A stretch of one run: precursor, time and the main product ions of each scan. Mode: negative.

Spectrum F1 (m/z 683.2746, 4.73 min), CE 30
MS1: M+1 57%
peaks <- data.frame(mz = c(591.2222, 607.2563, 651.2440),
  y = c(273, 999, 986))

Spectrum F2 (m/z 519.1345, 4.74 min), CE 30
peaks <- data.frame(mz = c(133.0291, 135.0450, 161.0241, 161.0917, 161.1040, 179.0347),
  y = c(55, 55, 999, 24, 24, 143))

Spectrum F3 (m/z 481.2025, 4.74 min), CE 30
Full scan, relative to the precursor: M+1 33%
peaks <- data.frame(mz = c(203.0834, 272.1856, 401.2459, 481.2040),
  y = c(249, 390, 999, 434))

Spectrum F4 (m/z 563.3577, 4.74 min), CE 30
peaks <- data.frame(mz = c(133.0290, 135.0446, 161.0241, 161.1103, 179.0345, 381.0823, 477.2141, 519.2243),
  y = c(61, 53, 999, 22, 179, 26, 58, 427))

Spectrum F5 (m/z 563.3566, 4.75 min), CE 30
peaks <- data.frame(mz = c(133.0290, 135.0450, 161.0240, 161.1036, 179.0349, 381.0833, 477.2141, 519.2246),
  y = c(61, 61, 999, 37, 160, 23, 46, 416))

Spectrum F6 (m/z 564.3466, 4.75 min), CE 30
peaks <- data.frame(mz = c(133.0290, 135.0454, 136.0482, 161.0241, 161.1036, 162.0271, 179.0344, 180.0387, 382.0861, 478.2169, 520.2280, 520.3588),
  y = c(86, 78, 35, 999, 36, 486, 178, 82, 21, 73, 506, 27))

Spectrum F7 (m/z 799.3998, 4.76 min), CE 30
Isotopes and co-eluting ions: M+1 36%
peaks <- data.frame(mz = c(514.6734, 739.3810, 799.3987),
  y = c(49, 187, 999))

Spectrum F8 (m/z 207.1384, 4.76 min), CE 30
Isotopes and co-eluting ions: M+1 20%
peaks <- data.frame(mz = c(207.1381),
  y = c(999))

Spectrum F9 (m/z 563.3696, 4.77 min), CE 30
peaks <- data.frame(mz = c(133.0296, 135.0449, 161.0241, 179.0350, 321.0625, 381.0830, 477.2134, 519.2245),
  y = c(53, 66, 999, 165, 22, 26, 58, 420))

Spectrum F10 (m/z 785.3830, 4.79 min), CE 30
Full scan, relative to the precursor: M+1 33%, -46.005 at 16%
peaks <- data.frame(mz = c(431.2634, 593.3209, 739.3789),
  y = c(268, 999, 735))

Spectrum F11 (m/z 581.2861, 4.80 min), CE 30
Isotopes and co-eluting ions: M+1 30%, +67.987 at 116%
peaks <- data.frame(mz = c(164.0716, 206.0832, 356.1933, 374.1994, 563.2833, 581.2903),
  y = c(604, 743, 257, 376, 282, 999))

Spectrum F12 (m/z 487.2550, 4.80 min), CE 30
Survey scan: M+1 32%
peaks <- data.frame(mz = c(487.3421),
  y = c(999))

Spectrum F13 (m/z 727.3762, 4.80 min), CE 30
peaks <- data.frame(mz = c(285.1234, 337.1161, 426.1042, 547.2337, 563.3091, 591.2261, 607.2563, 651.2476, 727.3785),
  y = c(202, 63, 39, 124, 153, 140, 365, 331, 999))

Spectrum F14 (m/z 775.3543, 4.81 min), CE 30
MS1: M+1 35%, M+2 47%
peaks <- data.frame(mz = c(431.2647, 593.3182, 739.3746, 775.3502),
  y = c(233, 700, 999, 671))

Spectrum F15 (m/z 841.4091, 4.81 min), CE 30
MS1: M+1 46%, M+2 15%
peaks <- data.frame(mz = c(611.3376, 721.3666, 774.6624, 799.3939, 841.4091),
  y = c(48, 82, 44, 100, 999))

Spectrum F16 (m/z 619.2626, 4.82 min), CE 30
peaks <- data.frame(mz = c(179.0339, 345.7845),
  y = c(920, 999))

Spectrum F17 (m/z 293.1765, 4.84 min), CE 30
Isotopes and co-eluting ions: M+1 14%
peaks <- data.frame(mz = c(148.0534, 177.0912, 192.1141, 205.1237, 220.1468, 221.1542, 236.1037),
  y = c(62, 155, 134, 151, 873, 999, 141))

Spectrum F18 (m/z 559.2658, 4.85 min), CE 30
peaks <- data.frame(mz = c(161.0235, 330.1697, 515.2860),
  y = c(999, 308, 395))

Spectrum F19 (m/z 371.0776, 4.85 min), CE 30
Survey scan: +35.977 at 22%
peaks <- data.frame(mz = c(145.0279),
  y = c(999))

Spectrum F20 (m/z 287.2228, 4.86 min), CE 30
peaks <- data.frame(mz = c(287.2209),
  y = c(999))

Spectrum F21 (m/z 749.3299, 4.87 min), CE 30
peaks <- data.frame(mz = c(161.0247, 173.0448, 413.2356, 705.3498),
  y = c(304, 293, 233, 999))

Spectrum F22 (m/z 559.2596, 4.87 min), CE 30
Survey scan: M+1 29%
peaks <- data.frame(mz = c(161.0255, 330.1670, 559.2558),
  y = c(999, 389, 679))

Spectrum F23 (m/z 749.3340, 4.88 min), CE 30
peaks <- data.frame(mz = c(353.0862, 587.2897, 705.3473, 705.8200),
  y = c(210, 226, 999, 77))

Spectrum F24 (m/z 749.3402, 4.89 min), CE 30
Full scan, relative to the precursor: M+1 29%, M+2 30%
peaks <- data.frame(mz = c(183.7533, 204.5907, 353.0876, 705.3519),
  y = c(44, 45, 266, 999))

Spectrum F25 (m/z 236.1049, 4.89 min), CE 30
peaks <- data.frame(mz = c(177.0924),
  y = c(999))

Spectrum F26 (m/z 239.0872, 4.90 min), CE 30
peaks <- data.frame(mz = c(109.0646),
  y = c(999))

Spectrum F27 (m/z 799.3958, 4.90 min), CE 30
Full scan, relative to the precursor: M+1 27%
peaks <- data.frame(mz = c(799.3945),
  y = c(999))

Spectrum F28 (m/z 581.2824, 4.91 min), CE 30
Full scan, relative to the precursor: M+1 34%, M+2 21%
peaks <- data.frame(mz = c(164.0713, 206.0817, 374.1982, 563.2806, 581.2862),
  y = c(474, 999, 405, 245, 739))

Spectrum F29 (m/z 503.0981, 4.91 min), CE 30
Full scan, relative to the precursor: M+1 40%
peaks <- data.frame(mz = c(133.0288, 179.0325, 193.0509, 241.0209),
  y = c(241, 265, 999, 80))

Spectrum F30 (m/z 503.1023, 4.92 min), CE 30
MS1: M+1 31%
peaks <- data.frame(mz = c(135.0458, 179.0379, 193.0518),
  y = c(150, 182, 999))

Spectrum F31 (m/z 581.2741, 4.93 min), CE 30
peaks <- data.frame(mz = c(164.0710, 206.0813),
  y = c(877, 999))

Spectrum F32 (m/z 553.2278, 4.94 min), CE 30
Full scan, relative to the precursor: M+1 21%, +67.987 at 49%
peaks <- data.frame(mz = c(127.0008),
  y = c(999))

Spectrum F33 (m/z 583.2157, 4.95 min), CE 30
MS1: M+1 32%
peaks <- data.frame(mz = c(442.8666),
  y = c(999))

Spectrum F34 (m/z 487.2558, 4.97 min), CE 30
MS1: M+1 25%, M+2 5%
peaks <- data.frame(mz = c(161.0455),
  y = c(999))

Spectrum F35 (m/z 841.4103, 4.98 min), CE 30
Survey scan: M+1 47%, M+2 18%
peaks <- data.frame(mz = c(593.3257, 611.3278, 739.3709, 799.3950, 841.4088),
  y = c(47, 31, 41, 76, 999))

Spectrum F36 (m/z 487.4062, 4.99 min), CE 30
peaks <- data.frame(mz = c(101.0244),
  y = c(999))

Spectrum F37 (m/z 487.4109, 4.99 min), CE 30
peaks <- data.frame(mz = c(296.5143),
  y = c(999))

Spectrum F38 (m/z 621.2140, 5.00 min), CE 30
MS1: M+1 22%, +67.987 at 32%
peaks <- data.frame(mz = c(127.0006),
  y = c(999))

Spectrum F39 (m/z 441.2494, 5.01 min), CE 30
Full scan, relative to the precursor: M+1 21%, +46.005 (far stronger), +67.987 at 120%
peaks <- data.frame(mz = c(139.7767),
  y = c(999))

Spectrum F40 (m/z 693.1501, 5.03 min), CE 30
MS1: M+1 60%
peaks <- data.frame(mz = c(191.0566, 229.0173, 339.0509, 531.1183),
  y = c(197, 152, 999, 190))

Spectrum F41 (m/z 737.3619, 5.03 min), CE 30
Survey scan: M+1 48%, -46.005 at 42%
peaks <- data.frame(mz = c(235.0815, 293.2132, 397.1377, 415.1455),
  y = c(145, 999, 423, 763))

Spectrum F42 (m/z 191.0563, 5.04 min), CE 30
peaks <- data.frame(mz = c(145.5396),
  y = c(999))

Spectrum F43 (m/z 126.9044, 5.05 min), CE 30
peaks <- data.frame(mz = c(126.9057),
  y = c(999))

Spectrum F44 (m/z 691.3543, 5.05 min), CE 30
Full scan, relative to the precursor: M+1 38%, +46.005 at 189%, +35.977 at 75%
peaks <- data.frame(mz = c(293.2131),
  y = c(999))

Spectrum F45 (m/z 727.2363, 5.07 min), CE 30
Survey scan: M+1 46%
peaks <- data.frame(mz = c(134.0368, 178.0262, 193.0501, 727.2402),
  y = c(210, 152, 999, 269))

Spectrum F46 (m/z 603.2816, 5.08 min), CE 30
peaks <- data.frame(mz = c(161.0226, 603.2836),
  y = c(999, 800))

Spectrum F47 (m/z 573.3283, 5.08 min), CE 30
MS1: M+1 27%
peaks <- data.frame(mz = c(161.0261, 375.0675),
  y = c(876, 999))

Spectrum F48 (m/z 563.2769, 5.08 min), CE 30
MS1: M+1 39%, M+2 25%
peaks <- data.frame(mz = c(161.0239, 164.0717, 563.2800),
  y = c(999, 365, 714))

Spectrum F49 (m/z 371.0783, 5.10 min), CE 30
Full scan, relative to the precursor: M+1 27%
peaks <- data.frame(mz = c(146.0369),
  y = c(999))

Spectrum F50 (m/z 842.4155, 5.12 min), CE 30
peaks <- data.frame(mz = c(723.6428, 842.4141),
  y = c(77, 999))

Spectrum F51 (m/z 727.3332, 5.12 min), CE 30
peaks <- data.frame(mz = c(193.0536),
  y = c(999))

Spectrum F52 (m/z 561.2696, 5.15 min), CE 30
peaks <- data.frame(mz = c(161.0249, 561.2737),
  y = c(999, 729))

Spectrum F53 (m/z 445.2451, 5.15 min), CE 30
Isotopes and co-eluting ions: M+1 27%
peaks <- data.frame(mz = c(125.2015, 142.9374, 359.5408),
  y = c(999, 762, 828))

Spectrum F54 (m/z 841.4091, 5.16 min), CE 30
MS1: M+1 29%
peaks <- data.frame(mz = c(841.4111),
  y = c(999))

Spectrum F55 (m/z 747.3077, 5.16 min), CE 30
peaks <- data.frame(mz = c(173.0451, 179.0364, 335.0787, 367.1025, 543.1144),
  y = c(999, 302, 804, 354, 383))

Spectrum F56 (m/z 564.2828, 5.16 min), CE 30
peaks <- data.frame(mz = c(164.0704, 564.2805),
  y = c(961, 999))

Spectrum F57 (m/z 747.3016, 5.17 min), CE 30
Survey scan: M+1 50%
peaks <- data.frame(mz = c(173.0443, 335.0790, 369.0616, 543.1157),
  y = c(949, 999, 698, 780))

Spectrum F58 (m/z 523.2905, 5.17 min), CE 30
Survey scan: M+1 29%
peaks <- data.frame(mz = c(161.0247, 431.2453, 523.2894),
  y = c(505, 999, 345))

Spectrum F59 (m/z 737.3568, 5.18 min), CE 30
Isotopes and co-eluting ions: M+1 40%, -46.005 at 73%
peaks <- data.frame(mz = c(293.2123, 397.1347, 415.1460, 633.4023),
  y = c(999, 603, 512, 185))

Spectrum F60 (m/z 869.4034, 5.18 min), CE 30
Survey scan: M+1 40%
peaks <- data.frame(mz = c(721.3599, 763.3771, 781.3895),
  y = c(999, 380, 484))

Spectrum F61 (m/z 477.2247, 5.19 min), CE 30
peaks <- data.frame(mz = c(197.1210),
  y = c(999))

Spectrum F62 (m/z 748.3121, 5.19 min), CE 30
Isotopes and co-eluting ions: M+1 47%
peaks <- data.frame(mz = c(173.0475, 335.0782),
  y = c(802, 999))

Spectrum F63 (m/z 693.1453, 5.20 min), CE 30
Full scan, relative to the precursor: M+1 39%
peaks <- data.frame(mz = c(339.0508, 452.3620),
  y = c(999, 90))

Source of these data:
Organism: Ipomoea batatas
MS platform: Shimadzu LCMS-9030
Study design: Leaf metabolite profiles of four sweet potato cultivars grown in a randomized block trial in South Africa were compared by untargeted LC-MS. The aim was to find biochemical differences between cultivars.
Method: reversed-phase C18, negative mode, Shimadzu LCMS-9030 qTOF
Material: leaves
Strain: Jane
Extract: 80% methanol
Sample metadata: sample source: leaves Biological Replication
Data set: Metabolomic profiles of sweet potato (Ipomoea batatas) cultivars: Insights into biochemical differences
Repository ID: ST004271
